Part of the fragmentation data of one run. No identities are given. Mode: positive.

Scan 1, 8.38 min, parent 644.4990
113.132(39)
126.140(31)
153.004(34)
159.110(31)
163.110(39)
191.131(55)
205.145(34)
257.247(35)
261.223(66)
262.227(100)
319.264(38)
365.258(46)
451.284(34)
487.316(35)
497.410(31)
607.403(33)
627.483(71)
628.500(31)
640.970(34)
641.455(35)
642.413(74)
642.490(45)

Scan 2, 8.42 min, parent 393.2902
113.128(41)
121.027(21)
149.023(100)
150.030(31)
167.036(83)
168.041(24)
169.803(6)
207.147(29)
228.130(40)
235.955(6)
272.255(13)
279.157(45)
280.158(15)
304.888(13)
309.843(26)
364.962(13)
375.212(19)
378.363(16)

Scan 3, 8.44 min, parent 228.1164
108.047(9)
110.105(8)
141.069(9)
184.118(8)
200.972(17)
204.970(7)
211.123(6)
228.120(100)

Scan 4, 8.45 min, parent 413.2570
161.015(33)
228.120(100)
322.312(12)
350.852(32)
369.810(33)
395.325(37)
407.181(35)

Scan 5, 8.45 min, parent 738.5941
81.030(3)
117.093(4)
128.118(4)
145.124(100)
146.128(6)
217.183(10)
289.238(28)
289.290(3)
290.246(7)
350.273(3)
360.752(3)
361.295(11)
431.267(6)
433.358(12)
434.365(5)
442.933(3)
505.409(15)
649.538(4)
721.587(22)
722.598(7)
735.185(3)
735.502(3)

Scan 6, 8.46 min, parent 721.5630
111.069(3)
115.078(3)
117.130(3)
145.123(100)
145.149(5)
146.123(9)
158.122(4)
175.134(4)
217.182(13)
228.125(3)
233.175(3)
233.194(4)
285.208(3)
289.242(10)
290.238(5)
346.036(3)
357.216(4)
506.469(3)
679.125(4)
686.424(3)
694.421(3)
719.488(5)

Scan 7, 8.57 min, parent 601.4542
99.079(40)
118.088(28)
127.074(29)
159.104(20)
175.134(21)
199.091(30)
228.118(100)
267.094(24)
278.207(22)
297.277(22)
299.073(29)
307.208(29)
317.183(22)
330.306(27)
352.263(27)
357.977(28)
368.178(25)
437.948(24)
483.770(29)
512.670(35)
552.349(35)
581.513(25)

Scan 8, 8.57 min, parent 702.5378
115.072(18)
127.142(21)
135.100(21)
161.113(19)
175.143(22)
244.163(24)
261.221(100)
262.223(18)
287.202(26)
305.823(18)
319.264(58)
327.192(25)
349.145(18)
587.561(21)
592.358(19)
640.424(28)
659.410(34)
685.525(58)
699.476(30)
699.994(24)
700.471(53)
700.982(40)

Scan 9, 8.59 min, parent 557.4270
97.103(7)
117.094(6)
125.096(6)
175.131(6)
210.156(7)
228.144(9)
232.269(8)
233.190(7)
245.223(6)
284.816(9)
298.076(6)
299.027(6)
444.284(6)
502.465(6)
549.927(8)
553.631(6)
553.879(22)
554.385(100)
554.604(6)
554.644(8)
554.879(9)
555.411(6)

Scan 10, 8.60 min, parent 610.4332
99.080(40)
115.074(32)
117.088(80)
157.122(49)
173.115(21)
175.133(100)
228.121(55)
233.172(78)
241.075(22)
283.284(26)
291.225(49)
301.949(20)
339.330(25)
348.252(28)
355.056(23)
394.987(21)
529.399(22)
550.627(51)
552.644(18)
606.318(20)
608.548(24)
608.598(24)

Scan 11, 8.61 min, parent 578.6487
82.946(42)
83.060(63)
115.111(100)
116.115(46)
140.082(40)
143.069(57)
213.225(63)
228.119(53)
233.178(52)
243.174(79)
283.284(46)
309.220(43)
314.342(37)
326.379(49)
351.768(60)
429.275(54)
442.330(54)
520.628(41)
522.621(45)
571.419(46)
575.387(41)
575.497(42)

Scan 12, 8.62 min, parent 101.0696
80.386(3)
86.596(3)
101.073(100)

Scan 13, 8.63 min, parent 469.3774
167.013(3)
221.077(2)
233.808(2)
266.099(2)
298.346(2)
299.112(2)
301.077(2)
303.263(1)
303.824(2)
313.205(2)
343.858(1)
374.979(2)
413.756(2)
435.299(1)
449.410(1)
450.826(1)
453.390(4)
464.844(1)
466.530(10)
467.534(14)
469.384(100)

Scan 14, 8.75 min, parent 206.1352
76.077(39)
85.049(21)
95.048(30)
124.073(26)
170.120(62)
171.126(15)
188.129(100)
188.989(11)

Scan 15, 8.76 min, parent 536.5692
97.078(3)
98.982(3)
227.809(3)
229.807(4)
230.120(3)
238.052(3)
281.293(6)
282.275(26)
283.272(11)
284.294(13)
286.088(3)
299.125(3)
299.308(5)
300.314(3)
318.794(3)
323.315(3)
355.067(4)
408.791(4)
410.955(3)
489.794(3)
518.866(3)
536.572(100)

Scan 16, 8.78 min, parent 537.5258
95.088(4)
118.093(5)
184.888(3)
228.120(6)
259.159(4)
281.293(13)
282.280(100)
283.276(18)
284.291(4)
295.218(4)
299.307(32)
300.312(6)
301.322(6)
302.798(4)
340.363(8)
343.311(5)
355.067(4)
380.843(5)
453.793(4)
471.785(4)
534.595(4)
537.532(82)

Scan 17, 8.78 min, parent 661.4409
98.988(1)
99.079(3)
108.084(2)
228.118(3)
264.171(2)
273.211(2)
322.216(1)
327.279(2)
390.253(1)
417.034(1)
430.264(2)
430.778(1)
545.384(2)
561.209(2)
561.344(2)
582.385(3)
599.823(2)
603.440(2)
658.602(1)
658.973(5)
659.473(4)
661.446(100)

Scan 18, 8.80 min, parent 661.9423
133.069(7)
143.037(5)
158.127(7)
200.173(9)
228.124(18)
299.068(6)
361.050(5)
389.290(5)
409.274(5)
441.272(5)
469.323(7)
475.967(5)
482.325(9)
496.291(6)
537.531(7)
564.359(5)
622.291(5)
658.430(5)
658.970(9)
659.516(9)
659.747(7)
661.951(100)

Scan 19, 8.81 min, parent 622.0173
169.197(40)
176.136(44)
201.064(54)
228.121(100)
233.133(46)
254.144(47)
269.938(55)
282.294(39)
329.191(54)
331.176(46)
352.964(53)
369.399(53)
393.326(40)
457.971(54)
485.220(39)
489.999(44)
503.322(39)
540.008(85)
559.504(77)
566.379(43)
579.377(39)
619.911(80)

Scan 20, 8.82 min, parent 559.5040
81.033(44)
87.047(36)
101.070(36)
115.109(31)
125.137(50)
140.066(40)
159.138(40)
161.116(36)
173.153(45)
174.153(35)
175.136(46)
213.103(31)
228.124(100)
233.177(99)
233.197(56)
242.848(30)
289.228(27)
344.774(37)
358.067(45)
391.028(53)
443.302(37)
459.285(34)

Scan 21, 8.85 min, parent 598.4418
81.032(34)
101.097(11)
115.113(81)
117.092(41)
173.155(100)
174.158(14)
175.132(13)
185.137(19)
214.155(28)
231.197(27)
233.175(27)
243.175(21)
272.201(13)
289.238(13)
301.217(11)
347.280(17)
369.260(10)
371.243(17)
429.289(14)
485.345(9)
487.322(11)
543.393(9)

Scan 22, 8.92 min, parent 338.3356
81.066(75)
97.099(69)
107.970(71)
114.134(74)
137.132(37)
139.150(57)
149.136(62)
155.179(20)
184.167(98)
209.070(53)
222.978(45)
229.118(32)
239.194(56)
263.264(14)
301.881(81)
321.332(100)

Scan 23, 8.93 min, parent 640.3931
103.076(6)
173.153(12)
231.192(9)
243.174(8)
251.258(7)
271.876(7)
282.276(5)
330.239(7)
331.340(6)
356.069(6)
417.279(9)
439.163(6)
441.292(5)
445.260(10)
563.369(5)
593.758(6)
611.426(95)
611.925(100)
612.433(35)
612.930(18)
638.757(6)
640.398(39)

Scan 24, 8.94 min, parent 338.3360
101.082(80)
156.138(68)
237.230(85)
239.258(46)
263.063(54)
267.234(21)
279.133(100)
280.071(45)
321.325(15)
322.318(57)

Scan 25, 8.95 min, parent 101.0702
101.072(100)

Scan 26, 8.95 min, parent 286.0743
80.948(18)
190.980(6)
228.118(100)
241.160(16)
249.249(6)
250.105(13)
261.889(11)
286.071(8)

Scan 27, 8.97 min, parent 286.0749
202.128(17)
207.111(22)
228.118(100)
229.121(18)
240.234(18)
243.885(29)
284.298(15)

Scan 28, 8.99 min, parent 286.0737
115.963(8)
210.880(8)
226.109(9)
227.091(14)
228.118(100)
228.168(9)
229.123(9)
230.160(3)
231.248(7)
238.883(8)
243.880(7)
263.901(8)
286.072(11)

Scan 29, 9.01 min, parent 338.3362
97.100(58)
107.091(44)
109.108(65)
116.070(70)
143.010(29)
147.119(54)
164.147(49)
170.155(71)
185.199(78)
193.051(71)
219.094(54)
233.144(77)
254.285(46)
254.819(31)
255.252(74)
264.237(46)
265.255(40)
300.804(46)
301.287(37)
304.316(53)
321.311(100)
321.353(80)

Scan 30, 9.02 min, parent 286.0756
153.135(12)
198.101(11)
215.891(15)
219.811(3)
226.102(16)
228.125(100)
230.130(12)
230.870(8)
233.944(6)
240.230(11)
261.897(7)
268.069(11)
270.741(3)

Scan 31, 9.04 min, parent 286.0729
115.964(7)
172.103(2)
202.973(4)
215.885(8)
228.124(100)
229.120(17)
230.159(8)
233.860(8)
245.106(7)
245.881(13)
250.269(9)
261.908(10)
269.976(8)
279.912(11)
284.322(8)

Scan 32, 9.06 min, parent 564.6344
101.078(36)
117.090(21)
164.919(28)
197.229(28)
228.121(70)
254.189(26)
255.260(24)
281.289(24)
282.284(100)
289.211(30)
298.355(29)
299.306(64)
302.874(33)
310.319(56)
313.314(53)
327.340(24)
371.368(26)
386.862(30)
460.327(23)
487.331(23)
515.382(24)
554.363(37)

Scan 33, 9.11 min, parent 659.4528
82.035(15)
101.097(14)
111.080(16)
115.112(63)
173.156(100)
177.115(16)
226.104(16)
289.264(12)
291.209(16)
299.265(12)
315.894(17)
340.778(12)
352.797(12)
416.909(13)
431.277(19)
453.011(11)
482.376(13)
489.401(11)
557.990(16)
574.905(16)
632.951(16)
656.446(17)

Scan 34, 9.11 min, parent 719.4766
157.126(5)
196.851(3)
228.122(6)
229.129(3)
277.216(3)
291.216(4)
353.228(5)
411.270(3)
466.300(3)
621.406(3)
632.972(3)
640.439(24)
640.943(20)
641.437(6)
698.476(5)
699.893(4)
702.399(3)
716.017(3)
717.008(6)
717.514(7)
717.562(5)
719.487(100)

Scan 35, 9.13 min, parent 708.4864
93.072(29)
99.082(29)
101.096(65)
129.090(28)
157.126(100)
166.132(27)
190.917(33)
206.134(44)
215.166(35)
227.201(27)
264.180(40)
295.184(25)
344.045(25)
390.283(26)
469.332(29)
487.325(42)
528.350(27)
611.912(35)
640.946(31)
705.477(69)
705.991(45)
706.109(35)

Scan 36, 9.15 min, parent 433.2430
82.945(17)
115.050(3)
115.112(14)
146.942(14)
183.096(17)
184.864(13)
189.008(9)
228.120(100)
229.125(11)
231.002(8)
255.016(9)
256.112(4)
266.174(8)
267.876(6)
315.815(9)
388.179(9)
389.186(14)
431.360(13)

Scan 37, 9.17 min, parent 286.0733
149.179(2)
175.034(9)
192.871(2)
216.883(7)
228.120(100)
228.166(13)
245.104(5)
261.884(6)
263.888(8)
284.129(8)

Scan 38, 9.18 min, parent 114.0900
113.074(10)
114.092(100)
114.144(3)

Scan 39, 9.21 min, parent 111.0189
110.073(100)
111.021(34)
111.057(25)

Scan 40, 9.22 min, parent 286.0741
80.945(17)
175.098(16)
186.110(3)
199.895(13)
227.104(6)
228.121(100)
240.105(12)
245.034(9)
245.879(9)
258.284(15)
263.919(12)
270.038(7)
284.198(13)
284.286(10)

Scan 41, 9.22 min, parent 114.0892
113.045(10)
113.071(24)
114.092(100)

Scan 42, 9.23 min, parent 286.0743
149.952(6)
174.869(11)
175.015(5)
214.013(9)
215.889(7)
217.201(15)
225.257(7)
228.121(100)
229.127(12)
233.894(8)
240.892(7)
243.877(5)
244.886(8)
269.157(7)
272.009(5)
281.902(9)
284.288(12)

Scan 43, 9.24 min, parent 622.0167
175.065(78)
228.124(64)
230.137(52)
257.188(65)
269.937(57)
285.955(62)
313.316(61)
321.286(60)
398.251(76)
413.981(53)
451.908(64)
455.988(84)
467.332(60)
475.994(59)
505.013(63)
513.372(56)
583.297(64)
588.196(54)
618.953(52)
619.298(61)
619.432(100)
619.742(64)

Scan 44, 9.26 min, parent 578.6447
97.108(67)
148.099(35)
162.140(79)
206.093(67)
256.112(46)
279.281(41)
291.062(27)
298.347(100)
327.379(82)
328.336(64)
332.014(36)
376.996(77)
412.198(56)
415.938(46)
442.939(45)
505.323(60)
520.260(40)
521.374(29)
523.608(34)
576.343(36)
576.420(51)
576.634(51)

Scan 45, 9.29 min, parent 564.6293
115.093(60)
228.112(90)
228.132(71)
281.293(47)
282.276(76)
299.312(87)
300.241(50)
310.315(100)
311.309(47)
313.380(63)
316.883(83)
355.994(60)
357.988(53)
358.119(78)
361.249(51)
373.828(49)
437.181(58)
445.276(71)
480.421(51)
481.880(45)
518.906(65)
522.399(44)

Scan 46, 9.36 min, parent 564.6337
130.060(6)
149.044(7)
197.116(6)
228.121(23)
238.023(5)
282.277(12)
283.276(5)
291.196(5)
298.351(5)
299.295(6)
310.307(9)
311.319(9)
320.010(8)
326.931(6)
327.337(6)
359.154(4)
433.069(7)
437.376(5)
521.796(5)
524.928(6)
543.008(6)
564.642(100)

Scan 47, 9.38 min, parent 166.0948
84.044(35)
124.079(31)
125.080(4)
166.098(100)

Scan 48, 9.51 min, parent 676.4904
101.096(11)
115.078(15)
115.112(100)
117.092(97)
118.095(9)
156.141(9)
173.155(66)
175.134(59)
203.167(8)
231.155(6)
231.191(23)
232.115(6)
232.197(6)
233.175(45)
275.260(8)
289.198(8)
291.212(29)
349.258(16)
407.307(6)
465.340(7)
524.383(8)
581.421(6)

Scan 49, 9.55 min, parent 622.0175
176.070(7)
186.964(11)
200.007(7)
206.103(10)
206.143(9)
228.121(26)
229.921(8)
244.162(10)
331.957(18)
352.946(12)
371.872(6)
379.966(7)
381.957(8)
451.009(11)
456.039(9)
458.969(6)
489.244(7)
544.304(7)
584.393(15)
584.820(9)
601.539(8)
622.024(100)

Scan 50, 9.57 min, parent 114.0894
95.089(20)
114.092(100)

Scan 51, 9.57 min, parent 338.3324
83.085(85)
123.049(68)
129.087(34)
156.141(64)
165.057(100)
187.986(60)
191.180(54)
229.070(47)
233.228(38)
238.216(50)
252.859(37)
254.243(81)
290.053(85)
294.129(97)
298.038(60)
298.201(53)
307.134(58)
310.047(42)
320.269(43)
321.325(51)
322.315(69)
331.824(42)

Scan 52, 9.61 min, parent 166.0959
124.089(100)
144.991(25)

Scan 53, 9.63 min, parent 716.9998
81.031(29)
101.095(14)
115.112(83)
117.093(32)
173.155(100)
175.132(13)
214.155(21)
228.124(10)
231.194(38)
233.174(17)
243.174(13)
272.197(15)
272.705(9)
289.236(23)
301.219(23)
330.238(17)
427.292(13)
429.273(13)
445.313(9)
485.338(11)
487.332(9)
601.427(12)

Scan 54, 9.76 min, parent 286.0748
80.947(11)
115.960(5)
126.967(10)
157.975(7)
184.987(15)
227.199(14)
228.123(100)
229.121(7)
233.906(12)
234.892(10)
243.879(7)
273.179(2)
279.897(5)

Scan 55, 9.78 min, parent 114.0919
113.068(37)
114.032(20)
114.093(100)

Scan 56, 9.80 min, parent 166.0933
124.090(16)
152.057(3)
166.097(100)

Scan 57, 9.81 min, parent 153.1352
111.928(16)
114.983(25)
135.928(19)
153.136(100)

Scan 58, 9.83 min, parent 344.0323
172.958(23)
174.962(27)
195.893(17)
217.863(11)
226.109(10)
228.121(100)
229.126(31)
229.959(16)
231.865(19)
237.053(13)
261.896(15)
263.864(15)
279.885(11)
302.888(16)
325.292(13)
341.078(22)

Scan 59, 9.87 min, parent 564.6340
142.169(17)
144.115(32)
212.078(28)
228.119(40)
230.128(27)
233.944(19)
271.979(24)
282.281(28)
291.213(18)
298.353(100)
311.311(19)
327.342(18)
330.812(22)
330.846(19)
377.893(19)
484.921(24)
522.890(27)
525.008(27)
527.142(24)
544.207(20)
553.048(23)
562.581(19)

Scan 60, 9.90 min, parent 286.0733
80.946(11)
200.862(12)
228.069(11)
228.122(100)
228.164(10)
229.135(19)
243.122(14)
256.996(14)
284.293(25)

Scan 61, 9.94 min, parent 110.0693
81.805(4)
82.947(3)
90.508(6)
98.514(5)
110.073(100)

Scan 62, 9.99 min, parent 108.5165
78.031(18)
82.997(38)
86.007(17)
87.004(62)
87.109(5)
88.988(4)
89.010(48)
90.012(25)
90.904(16)
90.936(8)
96.011(17)
98.015(100)
99.949(42)

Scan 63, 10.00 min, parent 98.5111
78.000(50)
79.000(33)
82.999(29)
87.005(100)
88.005(42)
90.952(12)
91.115(12)
95.955(12)
96.009(35)

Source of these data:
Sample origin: Homo sapiens
Instrument: maXis
Preparation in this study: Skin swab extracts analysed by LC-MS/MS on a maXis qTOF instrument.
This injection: material: skin swab extract
Project: skin swabs
